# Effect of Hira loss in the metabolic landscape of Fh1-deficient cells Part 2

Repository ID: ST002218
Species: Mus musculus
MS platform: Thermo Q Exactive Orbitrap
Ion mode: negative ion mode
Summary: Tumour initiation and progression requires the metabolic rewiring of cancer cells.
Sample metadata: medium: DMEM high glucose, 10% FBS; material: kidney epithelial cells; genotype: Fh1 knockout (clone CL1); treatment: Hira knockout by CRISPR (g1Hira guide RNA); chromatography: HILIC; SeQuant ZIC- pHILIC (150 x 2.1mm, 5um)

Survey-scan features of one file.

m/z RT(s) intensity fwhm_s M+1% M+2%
84.009 1248 3.7e5 9 - -
89.025 1249 8.4e5 54 - -
136.052 1249 1.1e5 13 - -
98.025 1250 7.7e5 288 - -
85.030 1250 4.5e5 15 - -
102.064 1250 3.9e5 12 - -
109.041 1250 2.7e5 26 - -
156.943 1250 1.6e5 145 - -
125.036 1250 9.3e4 24 - -
194.952 1257 9.5e4 144 - -
100.986 1258 4.8e5 6 - -
73.030 1259 4.6e5 13 - -
115.040 1259 4.1e5 265 - -
106.041 1260 2.2e5 23 - -
148.052 1260 9.1e4 22 - -
85.030 1262 4.3e5 8 - -
100.986 1263 5.3e5 26 - -
84.009 1263 3.9e5 18 - -
142.051 1263 9.5e4 14 - -
85.030 1269 4.8e5 6 - -
102.064 1271 3.9e5 10 - -
235.122 1271 1.6e5 19 17 -
89.025 1272 7.8e5 27 - -
73.030 1277 5.1e5 14 - -
87.009 1277 4.4e5 27 - -
90.971 1277 1.8e5 122 - -
142.051 1277 9.9e4 38 - -
172.970 1278 1.0e5 134 - -
94.993 1280 7.3e5 10 - -
73.030 1281 5.1e5 14 - -
102.064 1285 3.5e5 8 - -
80.917 1285 2.0e5 49 - -
87.009 1287 4.2e5 10 - -
83.025 1289 1.2e5 5 - -
85.030 1291 4.7e5 24 - -
100.986 1294 4.5e5 12 - -
78.919 1294 2.0e5 188 - -
106.041 1295 3.2e5 5 - -
94.993 1298 5.5e5 10 - -
83.025 1299 8.9e4 6 - -
96.970 1300 8.9e5 42 - -
89.025 1300 7.1e5 9 - -
73.030 1301 5.0e5 23 - -
85.030 1304 4.4e5 5 - -
87.009 1304 4.3e5 18 - -
140.919 1304 1.5e5 156 - -
100.986 1305 4.7e5 8 - -
84.009 1307 4.4e5 40 - -
85.030 1309 4.6e5 8 - -
100.986 1314 4.6e5 49 - -
73.030 1318 5.0e5 9 - -
87.009 1321 4.1e5 13 - -
85.030 1327 4.7e5 15 - -
84.009 1328 4.6e5 10 - -
106.041 1331 9.9e4 8 - -
87.009 1332 4.4e5 9 - -
85.030 1333 4.9e5 9 - -
84.009 1335 4.8e5 14 4 -
102.064 1335 4.4e5 18 - -
89.025 1338 6.5e5 6 6 -
73.030 1340 5.3e5 24 5 -
89.025 1345 6.7e5 14 - -
85.030 1345 5.0e5 12 - -
94.981 1349 8.1e5 15 - -
96.970 1349 7.7e5 44 - -
85.030 1351 5.1e5 6 - -
87.009 1351 4.4e5 18 - -
84.009 1354 5.1e5 13 - -
429.184 1354 1.7e5 51 - -
115.040 1355 3.8e5 81 - -
134.061 1359 2.4e5 281 - -
73.030 1360 5.0e5 17 - -
100.986 1364 4.2e5 13 - -
102.064 1364 3.9e5 13 - -
102.064 1370 4.1e5 19 - -
138.020 1372 7.2e5 307 - -
85.030 1374 5.0e5 20 - -
87.009 1374 4.1e5 23 - -
89.025 1377 6.6e5 37 - -
73.030 1377 5.3e5 19 - -
100.986 1379 3.9e5 14 - -
87.009 1379 3.9e5 14 - -
106.041 1383 1.1e5 5 - -
85.030 1385 4.9e5 5 - -
94.981 1386 7.8e5 79 - -
84.009 1387 4.7e5 37 - -
102.064 1391 4.2e5 22 - -
73.030 1397 5.5e5 14 - -
85.030 1397 5.0e5 13 - -
87.009 1400 3.9e5 12 - -
85.030 1404 4.6e5 6 - -
87.009 1405 3.7e5 5 - -
134.061 1405 2.4e5 106 - -
142.051 1406 9.1e4 63 - -
138.020 1409 7.1e5 27 - -
87.009 1409 3.8e5 6 - -
73.030 1411 5.7e5 8 - -
84.009 1411 4.8e5 13 - -
138.020 1420 7.1e5 18 - -
194.906 1420 1.3e5 5 - -
73.030 1422 5.2e5 11 - -
100.986 1422 3.9e5 26 - -
89.025 1423 6.1e5 42 - -
118.051 1424 2.2e5 370 - -
85.030 1425 5.3e5 32 - -
84.009 1425 4.9e5 5 - -
102.064 1428 4.3e5 15 - -
73.030 1432 5.1e5 9 - -
84.009 1432 4.6e5 9 6 -
87.009 1434 4.2e5 12 - -
106.041 1436 1.0e5 8 - -
83.025 1436 9.6e4 5 - -
138.020 1441 7.6e5 10 - -
73.030 1441 6.0e5 9 5 -
84.009 1445 4.5e5 10 - -
73.030 1446 5.4e5 5 - -
94.981 1447 7.8e5 14 - -
85.030 1447 5.2e5 12 - -
87.009 1447 4.2e5 19 - -
106.041 1447 1.1e5 17 - -
102.064 1449 4.3e5 13 - -
84.009 1450 4.7e5 6 - -
85.030 1452 5.2e5 10 - -
102.064 1456 3.9e5 8 - -
84.009 1457 4.6e5 9 - -
100.986 1460 3.6e5 6 - -
87.009 1463 4.1e5 9 - -
102.064 1468 4.2e5 10 - -
84.009 1469 4.6e5 9 - -
100.986 1469 3.8e5 19 - -
87.009 1470 3.9e5 10 - -
85.030 1473 5.4e5 36 - -
84.009 1473 4.5e5 10 - -
103.999 1475 2.7e5 106 - -
94.981 1478 7.7e5 34 - -
102.056 1478 2.5e5 22 - -
87.009 1480 3.8e5 14 - -
102.064 1482 4.4e5 22 - -
138.020 1483 7.3e5 40 - -
100.986 1483 3.6e5 6 - -
84.009 1487 4.4e5 8 - -
138.020 1488 7.4e5 5 - -
